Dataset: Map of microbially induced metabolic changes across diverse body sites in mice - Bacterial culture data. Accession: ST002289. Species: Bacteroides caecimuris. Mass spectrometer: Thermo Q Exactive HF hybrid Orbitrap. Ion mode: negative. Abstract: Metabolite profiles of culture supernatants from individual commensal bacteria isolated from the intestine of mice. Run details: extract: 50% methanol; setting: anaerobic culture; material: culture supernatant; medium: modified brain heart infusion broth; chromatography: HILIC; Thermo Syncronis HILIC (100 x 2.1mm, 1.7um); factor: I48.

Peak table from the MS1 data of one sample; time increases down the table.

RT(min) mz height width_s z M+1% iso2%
9.19 100.926 6.4e4 6 - - -
9.19 129.936 3.2e4 104 - - -
9.21 97.931 3.1e4 30 - - -
9.21 115.897 1.8e4 14 - - -
9.24 83.930 1.3e4 10 - - -
9.26 331.106 2.2e4 7 - - -
9.26 102.937 1.9e4 30 - - -
9.28 101.924 1.7e4 69 - - -
9.28 83.930 1.5e4 34 - - -
9.29 114.933 3.2e4 14 - - -
9.29 101.941 3.0e4 9 - - -
9.32 100.926 5.3e4 5 - - -
9.33 173.925 1.2e5 118 - - -
9.33 61.988 1.3e4 22 - - -
9.35 100.914 2.4e4 7 - - -
9.37 158.900 1.3e4 36 - - -
9.38 97.931 2.8e4 9 - - -
9.40 142.928 1.0e5 85 - - -
9.40 189.920 2.7e4 95 - - -
9.40 331.106 1.9e4 9 - - -
9.41 146.921 5.5e4 89 - - -
9.43 100.914 2.2e4 8 - - -
9.43 102.937 1.9e4 46 - - -
9.45 101.941 3.0e4 13 - - -
9.46 128.928 3.3e4 44 - - -
9.51 114.933 3.3e4 6 - - -
9.51 115.897 1.9e4 6 - - -
9.51 146.927 1.9e4 24 - - -
9.52 97.931 2.6e4 3 - - -
9.52 137.891 1.9e4 99 - - -
9.52 119.924 1.5e4 39 - - -
9.52 166.053 1.4e4 40 1 10 -
9.55 114.933 2.9e4 6 1 4 -
9.55 145.926 2.1e4 69 - - -
9.56 100.926 6.0e4 17 - - -
9.56 101.941 3.0e4 24 - - -
9.57 97.931 2.7e4 5 - - -
9.59 100.926 5.0e4 3 - - -
9.60 100.914 2.1e4 9 - - -
9.60 102.019 1.3e4 108 - - -
9.65 97.931 2.5e4 5 - - -
9.65 145.931 2.5e4 15 - - -
9.66 331.106 1.9e4 11 - - -
9.66 224.802 1.8e4 79 - - -
9.66 115.943 1.7e4 13 - - -
9.66 121.904 1.6e4 83 - - -
9.67 114.933 2.8e4 22 - - -
9.67 352.852 1.3e4 80 - - -
9.69 136.892 1.5e4 92 - - -
9.70 100.926 5.0e4 7 - - -
9.74 328.808 3.3e4 77 - - -
9.74 115.897 1.6e4 16 - - -
9.75 97.931 2.4e4 5 - - -
9.79 100.926 4.3e4 6 - - -
9.79 97.931 2.3e4 16 - - -
9.81 312.835 3.9e4 77 - - -
9.81 331.106 1.6e4 19 - - -
9.83 132.900 2.9e4 104 - - -
9.84 100.952 1.9e4 8 - - -
9.86 100.914 1.8e4 13 - - -
9.89 195.050 1.7e4 53 - - -
9.90 115.897 1.5e4 13 - - -
9.93 146.927 1.4e4 47 - - -
9.96 101.941 1.8e4 5 - - -
9.98 100.926 3.8e4 7 - - -
10.01 116.035 3.6e4 70 - - -
10.03 207.836 4.9e4 22 1 2 -
10.03 96.969 2.8e4 5 - - -
10.07 97.931 1.7e4 21 - - -
10.08 96.969 2.5e4 3 - - -
10.08 145.931 1.5e4 17 - - -
10.12 117.918 5.0e4 7 - - -
10.13 100.926 3.4e4 4 - - -
10.14 96.969 2.2e4 6 - - -
10.14 101.941 2.0e4 17 - - -
10.15 100.914 1.3e4 3 - - -
10.19 115.897 1.3e4 21 - - -
10.20 117.918 4.5e4 11 - - -
10.22 116.035 3.0e4 12 - - -
10.23 207.836 6.6e4 12 - - -
10.24 96.969 2.2e4 13 - - -
10.33 114.933 1.9e4 14 - - -
10.38 101.941 1.4e4 8 - - -
10.41 100.926 2.9e4 4 - - -
10.43 96.969 1.5e4 6 - - -
10.44 207.836 7.7e4 57 - - -
10.44 117.918 4.1e4 3 - - -
10.55 96.969 1.7e4 61 - - -
10.62 116.035 2.4e4 9 - - -
10.65 114.933 1.4e4 24 - - -
10.67 215.867 8.3e4 93 - - -
10.67 217.864 5.2e4 86 - - -
10.67 225.896 4.3e4 52 1 3 28
10.67 146.938 3.4e4 15 1 2 -
10.67 125.873 3.2e4 64 - - -
10.67 116.035 2.2e4 11 - - -
10.68 127.870 1.6e4 53 - - -
10.68 257.818 1.3e4 11 - - -
10.70 116.920 1.1e5 19 - - -
10.72 117.919 2.9e4 8 - - -
10.72 117.928 2.8e4 23 - - -
10.77 142.928 3.5e4 3 - - -
10.79 100.926 2.1e4 3 - - -
10.85 117.919 2.7e4 6 - - -
10.89 257.818 1.6e4 10 - - -
10.90 195.810 4.3e4 57 - - -
10.91 197.807 5.6e4 49 1 2 42
10.91 117.919 2.7e4 5 - - -
10.94 142.928 3.7e4 14 - - -
10.94 116.035 2.2e4 9 1 7 -
10.96 100.926 2.1e4 5 - - -
11.04 116.035 2.2e4 5 - - -
11.08 117.919 2.8e4 11 - - -
11.09 116.035 2.3e4 8 - - -
11.19 117.928 2.5e4 10 - - -
11.23 117.919 2.7e4 6 - - -
11.24 142.928 4.1e4 30 - - -
11.24 100.926 1.4e4 6 - - -
11.25 96.960 2.7e4 3 - - -
11.25 117.928 2.7e4 6 - - -
11.28 207.836 5.7e4 10 - - -
11.32 116.035 2.1e4 8 - - -
11.37 117.928 2.5e4 5 - - -
11.38 117.919 2.6e4 5 - - -
11.39 96.960 1.7e4 4 - - -
11.42 207.836 5.0e4 27 - - -
11.42 116.035 2.4e4 8 - - -
11.44 100.926 1.5e4 5 - - -
11.46 96.960 1.3e4 12 - - -
11.51 117.928 2.5e4 8 1 10 -
11.53 114.934 1.3e4 15 - - -
11.57 116.920 1.2e5 55 - - -
11.62 117.919 2.8e4 19 - - -
11.65 100.926 1.9e4 4 - - -
11.66 117.928 2.6e4 29 1 9 -
11.72 142.928 4.0e4 13 - - -
11.73 100.926 1.9e4 8 - - -
11.80 117.919 2.9e4 9 - - -
11.80 116.035 2.0e4 4 - - -
11.80 100.926 1.6e4 4 - - -
11.85 207.836 3.6e4 3 - - -
11.85 116.035 2.1e4 8 - - -
11.94 100.926 1.5e4 3 - - -
11.95 116.920 1.1e5 6 - - -
11.96 100.925 1.3e4 5 - - -
11.97 142.928 3.9e4 7 - - -
11.97 116.035 1.9e4 4 - - -
